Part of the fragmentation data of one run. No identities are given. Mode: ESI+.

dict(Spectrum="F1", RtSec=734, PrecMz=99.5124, moz=[97.0099, 96.0078, 88.0024, 87.0036, 98.0055, 88.0239, 78.9993, 74.9356], relInt=[100, 83, 55, 41, 24, 18, 15, 6])

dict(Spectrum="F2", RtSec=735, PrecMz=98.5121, moz=[96.0096, 97.0077, 87.0030, 88.0056, 96.0634, 78.0027, 86.0064, 90.9426, 78.9683, 88.9980, 79.0002, 92.9456], relInt=[100, 33, 16, 16, 12, 10, 9, 9, 9, 8, 8, 6])

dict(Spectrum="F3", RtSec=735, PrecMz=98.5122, moz=[96.0090, 87.0050, 97.0095, 95.0136, 96.9521], relInt=[100, 46, 39, 33, 7])

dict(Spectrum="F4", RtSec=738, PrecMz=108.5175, moz=[87.0027, 96.0093, 105.0133, 94.0152, 78.0015, 95.0155, 87.9950, 97.0119, 100.0750], relInt=[100, 64, 18, 18, 15, 14, 11, 11, 6])

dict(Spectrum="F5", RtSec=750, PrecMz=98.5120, moz=[96.0095, 87.0040, 86.0065, 88.0238], relInt=[100, 85, 10, 4])

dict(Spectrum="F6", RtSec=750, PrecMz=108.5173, moz=[96.0097, 87.0049, 95.0118, 86.0066, 99.0133, 97.0100, 77.9993], relInt=[100, 70, 11, 8, 8, 7, 5])

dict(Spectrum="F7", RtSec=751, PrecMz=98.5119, moz=[87.0041, 96.0090, 86.0073, 95.0122, 90.9498, 97.0082], relInt=[100, 96, 14, 5, 4, 4])

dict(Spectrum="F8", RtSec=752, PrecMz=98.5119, moz=[96.0088, 87.0042, 77.9990, 95.0086, 97.0082, 86.0029, 90.9525], relInt=[100, 79, 7, 7, 6, 5, 5])

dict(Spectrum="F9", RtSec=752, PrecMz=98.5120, moz=[96.0095, 87.0040, 95.0130, 77.9977, 86.0061], relInt=[100, 91, 10, 7, 7])

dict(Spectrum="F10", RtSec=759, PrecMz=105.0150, moz=[79.0524, 103.0192, 97.0089, 100.0147, 103.0539], relInt=[100, 56, 38, 30, 29])

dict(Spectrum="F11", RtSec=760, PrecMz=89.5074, moz=[87.0040, 77.9996], relInt=[100, 11])

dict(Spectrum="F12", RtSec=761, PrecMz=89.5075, moz=[87.0041, 82.9972], relInt=[100, 4])

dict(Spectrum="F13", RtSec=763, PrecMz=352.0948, moz=[329.0827, 307.0745, 287.0276, 153.0707, 245.0825, 178.0022, 181.1526, 305.0402, 224.9925, 255.0564, 211.2026, 271.0941, 265.0620, 287.7300, 330.0817, 187.0166, 289.0485, 308.3289], relInt=[100, 32, 25, 23, 20, 16, 15, 15, 14, 14, 14, 14, 14, 14, 14, 13, 13, 13])

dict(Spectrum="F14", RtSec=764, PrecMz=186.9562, moz=[181.9502, 161.0712, 163.9697, 139.1268, 163.0648, 175.0804, 134.9619, 145.9309, 176.0589, 141.9546, 177.0619, 180.9507, 113.9604, 134.0554, 135.9701, 182.0865, 102.9620, 116.0615], relInt=[100, 58, 47, 47, 43, 40, 34, 34, 32, 29, 29, 29, 28, 28, 28, 28, 27, 27])

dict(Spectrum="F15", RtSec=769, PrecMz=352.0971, moz=[329.0813, 285.0964, 173.9862, 331.0927, 125.9722, 125.0774, 291.8668, 139.9797, 302.1403, 281.0611, 308.0441, 240.0564, 311.0824, 221.0064, 283.0729, 296.0456, 142.9498, 202.0756], relInt=[100, 25, 15, 13, 13, 13, 12, 12, 12, 11, 10, 10, 10, 10, 10, 10, 9, 9])

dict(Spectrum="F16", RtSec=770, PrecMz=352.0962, moz=[329.0802, 285.0922, 125.0649, 181.1345, 168.1353, 311.0586, 286.0919, 199.0252, 241.7910, 102.9438, 299.1159, 308.1010, 325.0909, 176.9351, 197.0443, 279.0458, 143.9979, 153.0673], relInt=[100, 28, 15, 15, 14, 14, 13, 13, 13, 12, 12, 11, 11, 11, 11, 11, 10, 10])

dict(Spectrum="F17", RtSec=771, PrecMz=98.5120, moz=[96.0085, 87.0042, 95.9830, 87.0306, 96.1109, 90.9594, 82.9970, 86.9817, 95.0089, 77.9967, 90.9407], relInt=[100, 93, 8, 6, 6, 6, 5, 5, 5, 5, 4])

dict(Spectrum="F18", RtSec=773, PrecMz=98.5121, moz=[96.0093, 87.0048, 90.9459, 95.0086, 87.1055, 77.0008, 77.9972], relInt=[100, 97, 8, 6, 5, 5, 4])

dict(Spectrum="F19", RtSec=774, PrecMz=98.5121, moz=[96.0082, 87.0038, 97.0092, 86.0066, 77.9982, 78.9831, 95.9806, 90.9444], relInt=[100, 91, 12, 12, 10, 8, 8, 5])

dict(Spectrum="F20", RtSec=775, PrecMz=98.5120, moz=[87.0036, 96.0095, 87.0328, 88.0262, 95.0099], relInt=[100, 90, 13, 11, 11])

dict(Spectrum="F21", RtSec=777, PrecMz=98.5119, moz=[87.0045, 96.0091, 95.0151, 97.0101, 90.9476, 91.0182, 91.8940, 81.9350], relInt=[100, 81, 14, 9, 8, 8, 6, 5])

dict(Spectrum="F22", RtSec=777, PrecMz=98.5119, moz=[96.0086, 87.0038, 86.0087, 83.0108, 78.9961, 86.9183], relInt=[100, 70, 12, 6, 5, 5])

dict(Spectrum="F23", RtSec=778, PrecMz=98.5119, moz=[96.0100, 87.0047, 88.0055, 86.0064, 90.9560], relInt=[100, 42, 8, 7, 6])

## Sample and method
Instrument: maXis 4G
Sample: run type: blank
Dataset: AMG Bloom Attack
Tags: bacteria, cultures, bloom
Accession: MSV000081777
